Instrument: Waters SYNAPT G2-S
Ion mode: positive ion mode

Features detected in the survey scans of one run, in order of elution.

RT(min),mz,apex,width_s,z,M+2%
11.86,342.309,3.6e2,17,-,-
11.86,357.239,3.5e2,4,-,-
11.86,496.419,3.3e2,8,-,-
11.86,603.395,3.1e2,6,-,-
11.86,493.387,2.9e2,3,-,-
11.86,408.367,2.9e2,11,-,-
11.86,1076.322,2.9e2,5,-,-
11.86,1075.304,2.0e2,7,-,-
11.86,504.207,2.0e2,5,-,-
11.86,860.529,1.9e2,7,-,-
11.86,654.551,5.5e2,10,-,-
11.86,559.373,4.9e2,3,-,-
11.86,567.233,4.4e2,3,-,-
11.86,264.241,3.7e2,5,-,-
11.86,551.295,3.2e2,7,-,-
11.86,1068.642,2.3e2,10,-,-
11.86,656.571,1.8e2,7,-,-
11.86,413.272,1.5e2,5,-,-
11.89,489.319,5.7e2,5,-,-
11.89,443.308,2.4e2,3,-,-
11.89,371.163,2.2e2,10,-,-
11.89,421.363,1.8e2,3,-,-
11.89,177.113,3.5e2,2,-,-
11.89,459.316,3.2e2,3,-,-
11.89,591.255,2.7e2,4,-,-
11.89,393.306,2.0e2,9,-,-
11.89,259.254,1.7e2,5,-,-
11.90,931.534,4.2e2,8,-,-
11.90,913.578,3.5e2,10,-,-
11.90,457.297,3.2e2,4,-,-
11.90,524.312,3.0e2,5,-,-
11.90,540.277,2.8e2,5,-,-
11.90,652.535,2.6e2,3,-,-
11.90,399.325,2.2e2,3,-,-
11.90,163.076,6.1e2,5,-,-
11.90,926.532,5.1e2,3,-,-
11.90,888.568,4.2e2,23,-,-
11.90,797.534,4.1e2,3,-,-
11.90,518.373,3.3e2,5,-,-
11.90,1025.618,3.0e2,10,-,-
11.90,269.268,3.0e2,3,-,-
11.90,95.086,2.9e2,22,-,-
11.90,124.088,2.7e2,1,-,-
11.91,1033.373,5.3e2,5,-,-
11.91,936.552,4.8e2,2,-,-
11.91,195.122,4.4e2,3,-,-
11.91,654.557,4.3e2,9,-,-
11.91,403.322,4.0e2,12,-,-
11.91,452.395,3.8e2,11,-,-
11.91,771.525,3.7e2,3,-,-
11.91,385.178,3.2e2,3,-,-
11.91,345.273,2.4e2,4,-,-
11.91,511.176,2.2e2,5,-,-
11.91,475.343,2.0e2,4,-,-
11.91,635.282,2.0e2,5,-,-
11.91,540.448,4.4e2,4,-,-
11.91,850.516,3.5e2,6,-,-
11.91,327.078,3.0e2,9,-,-
11.91,474.343,3.0e2,4,-,-
11.91,628.501,2.7e2,3,-,-
11.91,1025.629,2.5e2,8,-,-
11.91,583.326,2.2e2,3,-,-
11.91,611.346,5.9e2,4,-,-
11.91,325.212,5.0e2,6,-,-
11.91,612.358,4.1e2,8,-,-
11.91,938.579,4.0e2,3,-,-
11.91,533.341,3.0e2,11,-,-
11.91,400.358,2.7e2,2,-,-
11.91,467.374,2.4e2,2,-,-
11.92,834.523,5.5e2,12,-,-
11.92,408.341,4.4e2,13,-,-
11.92,511.685,3.9e2,4,-,-
11.92,365.277,3.7e2,15,-,-
11.92,651.537,3.5e2,11,-,-
11.92,439.268,2.4e2,7,-,-
11.93,461.322,2.6e2,5,-,-
11.94,509.416,5.0e2,13,-,-
11.94,557.447,4.5e2,16,-,-
11.94,459.308,4.0e2,5,-,-
11.94,345.245,3.5e2,8,-,-
11.94,837.551,2.8e2,2,-,-
11.94,901.534,2.5e2,3,-,-
11.94,475.281,2.3e2,5,-,-
11.94,928.539,4.1e2,10,-,-
11.94,1132.458,4.0e2,15,-,-
11.94,504.185,3.0e2,10,-,-
11.94,567.237,3.0e2,3,-,-
11.94,840.580,2.9e2,7,-,-
11.94,480.282,2.8e2,3,-,-
11.94,477.296,1.8e2,3,-,-
11.94,619.312,6.0e2,24,-,-
11.94,105.034,4.6e2,8,-,-
11.94,642.546,4.6e2,3,-,-
11.94,170.130,3.9e2,2,-,-
11.94,539.270,3.6e2,2,-,-
11.94,373.310,2.6e2,2,-,-
11.94,749.518,2.3e2,1,-,-
11.94,332.327,2.3e2,2,-,-
11.95,419.315,4.7e2,12,-,-
11.95,859.534,3.8e2,7,-,-
